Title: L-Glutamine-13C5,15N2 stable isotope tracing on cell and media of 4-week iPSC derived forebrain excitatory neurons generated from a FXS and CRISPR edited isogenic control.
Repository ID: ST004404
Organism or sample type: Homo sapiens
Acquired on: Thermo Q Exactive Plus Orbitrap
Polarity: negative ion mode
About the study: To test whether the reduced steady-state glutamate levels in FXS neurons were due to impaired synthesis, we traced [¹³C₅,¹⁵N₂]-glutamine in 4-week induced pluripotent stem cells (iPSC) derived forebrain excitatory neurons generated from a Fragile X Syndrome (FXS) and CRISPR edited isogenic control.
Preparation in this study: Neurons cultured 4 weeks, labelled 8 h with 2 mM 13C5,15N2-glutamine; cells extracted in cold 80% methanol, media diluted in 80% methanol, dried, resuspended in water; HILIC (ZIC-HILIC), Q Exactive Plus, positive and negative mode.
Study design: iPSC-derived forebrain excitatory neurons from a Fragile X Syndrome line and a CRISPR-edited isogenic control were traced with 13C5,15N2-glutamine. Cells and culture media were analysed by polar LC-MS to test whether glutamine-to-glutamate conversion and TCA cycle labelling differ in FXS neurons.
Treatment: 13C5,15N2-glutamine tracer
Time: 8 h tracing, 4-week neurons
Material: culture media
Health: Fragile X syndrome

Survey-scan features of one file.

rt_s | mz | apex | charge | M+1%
428 | 179.055 | 7.5e5 | 1 | 8
428 | 173.008 | 2.4e5 | - | -
428 | 169.833 | 1.7e5 | - | -
429 | 136.051 | 9.5e5 | - | -
429 | 164.038 | 7.5e5 | - | -
429 | 262.996 | 3.4e5 | - | -
429 | 282.034 | 3.2e5 | - | -
429 | 134.894 | 2.6e5 | - | -
429 | 254.882 | 2.4e5 | - | -
429 | 252.884 | 2.3e5 | - | -
429 | 103.002 | 2.2e5 | - | -
429 | 142.998 | 1.8e5 | - | -
429 | 283.030 | 9.8e5 | - | -
429 | 361.008 | 4.3e5 | - | -
429 | 319.007 | 4.1e5 | 1 | 15
429 | 260.998 | 3.6e5 | - | -
431 | 89.023 | 1.3e6 | - | -
431 | 163.024 | 4.9e5 | - | -
431 | 228.089 | 2.2e5 | - | -
431 | 225.089 | 1.9e5 | - | -
431 | 182.824 | 1.8e5 | - | -
432 | 165.040 | 1.2e6 | - | -
432 | 162.842 | 4.6e5 | - | -
432 | 164.839 | 4.1e5 | - | -
432 | 209.934 | 3.8e5 | - | -
432 | 165.837 | 2.5e5 | - | -
432 | 140.872 | 2.1e5 | - | -
432 | 287.912 | 2.5e5 | - | -
432 | 311.045 | 2.2e5 | - | -
433 | 312.909 | 1.0e6 | 1 | 20
433 | 245.043 | 9.9e5 | 1 | 7
433 | 288.909 | 7.7e5 | - | -
433 | 330.919 | 7.6e5 | 1 | 26
433 | 138.874 | 5.6e5 | - | -
433 | 172.957 | 5.4e5 | - | -
433 | 136.877 | 5.4e5 | - | -
433 | 253.087 | 5.1e5 | 1 | 8
433 | 129.892 | 3.8e5 | - | -
433 | 336.899 | 3.5e5 | 1 | 22
433 | 239.004 | 3.2e5 | - | -
433 | 311.913 | 2.3e5 | - | -
433 | 329.923 | 2.0e5 | - | -
433 | 267.035 | 2.0e5 | - | -
433 | 154.947 | 1.7e5 | - | -
433 | 286.047 | 1.6e5 | - | -
433 | 406.903 | 1.6e5 | 1 | 25
433 | 293.055 | 1.6e5 | - | -
434 | 379.083 | 1.8e5 | - | -
435 | 284.050 | 1.1e6 | - | -
435 | 363.023 | 7.1e5 | 1 | 14
435 | 169.098 | 3.1e5 | - | -
435 | 131.035 | 2.9e5 | - | -
435 | 134.883 | 2.5e5 | - | -
435 | 152.883 | 2.0e5 | - | -
435 | 389.020 | 1.8e5 | - | -
435 | 257.925 | 1.8e5 | - | -
435 | 234.922 | 1.7e5 | - | -
435 | 219.052 | 1.6e5 | - | -
436 | 258.921 | 6.6e5 | - | -
436 | 276.932 | 4.9e5 | - | -
436 | 174.946 | 2.1e5 | - | -
436 | 206.072 | 2.0e5 | - | -
436 | 268.801 | 1.9e5 | - | -
436 | 132.945 | 1.7e5 | - | -
437 | 332.916 | 3.4e5 | 1 | 16
438 | 220.101 | 1.1e6 | - | -
438 | 371.137 | 1.6e5 | 1 | 24
439 | 207.068 | 7.3e5 | - | -
439 | 146.866 | 3.2e5 | - | -
439 | 370.869 | 2.3e5 | - | -
439 | 310.903 | 3.4e5 | 1 | 21
441 | 198.954 | 1.1e6 | - | -
441 | 144.869 | 3.1e5 | - | -
441 | 197.957 | 2.8e5 | - | -
441 | 233.924 | 2.5e5 | - | -
441 | 286.049 | 1.7e5 | - | -
442 | 134.035 | 1.3e6 | - | -
442 | 133.051 | 1.3e6 | - | -
442 | 148.051 | 1.3e6 | - | -
442 | 171.067 | 1.2e6 | - | -
442 | 118.040 | 1.2e6 | - | -
442 | 120.056 | 1.1e6 | - | -
442 | 122.035 | 9.2e5 | - | -
442 | 90.008 | 9.0e5 | - | -
442 | 121.051 | 8.9e5 | - | -
442 | 91.029 | 8.8e5 | - | -
442 | 159.066 | 8.8e5 | - | -
442 | 112.984 | 8.4e5 | - | -
442 | 163.062 | 8.3e5 | - | -
442 | 136.051 | 8.2e5 | - | -
442 | 147.067 | 7.9e5 | - | -
442 | 175.062 | 7.6e5 | - | -
442 | 186.078 | 7.2e5 | - | -
442 | 105.045 | 7.1e5 | - | -
442 | 172.062 | 6.2e5 | - | -
442 | 107.024 | 6.2e5 | - | -
442 | 187.062 | 6.1e5 | - | -
442 | 189.078 | 6.1e5 | - | -
442 | 198.078 | 5.7e5 | - | -
442 | 202.073 | 5.6e5 | - | -
